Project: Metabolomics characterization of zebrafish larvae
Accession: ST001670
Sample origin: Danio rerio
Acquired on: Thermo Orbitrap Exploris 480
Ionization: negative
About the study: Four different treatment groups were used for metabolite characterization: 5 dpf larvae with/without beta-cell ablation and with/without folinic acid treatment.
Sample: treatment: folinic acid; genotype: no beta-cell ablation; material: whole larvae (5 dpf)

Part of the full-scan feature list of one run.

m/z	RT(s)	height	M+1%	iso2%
442.992	571	1.6e5	-	-
267.046	571	1.5e5	-	-
410.987	571	1.3e5	-	-
456.972	571	1.3e5	-	-
282.958	571	1.3e5	-	-
574.993	571	1.2e5	-	-
364.961	571	1.2e5	-	-
509.021	571	1.2e5	-	-
292.966	571	1.2e5	-	-
349.049	571	1.1e5	-	-
413.003	571	1.1e5	-	-
210.000	571	1.1e5	-	-
605.004	571	1.1e5	-	-
452.014	571	9.6e4	-	-
303.982	571	9.1e4	-	-
248.997	571	8.3e4	-	-
236.065	571	8.3e4	-	-
157.012	571	8.2e4	-	-
576.952	571	8.2e4	-	-
431.052	571	8.1e4	-	-
590.966	571	7.7e4	-	-
240.992	571	7.5e4	-	-
471.033	571	7.4e4	-	-
273.992	571	7.3e4	-	-
168.028	571	6.9e4	-	-
375.015	571	6.6e4	-	-
390.983	571	6.5e4	-	-
396.972	571	6.2e4	-	-
105.019	571	6.2e4	-	-
72.993	571	6.1e4	-	-
446.964	571	6.0e4	-	-
344.979	571	5.8e4	-	-
117.019	571	5.7e4	-	-
127.997	571	4.4e5	-	-
99.006	571	2.0e5	-	-
106.986	571	1.8e5	-	-
179.038	571	1.0e5	-	-
221.031	574	3.2e5	-	-
470.987	574	2.9e5	-	-
263.013	574	2.6e5	-	-
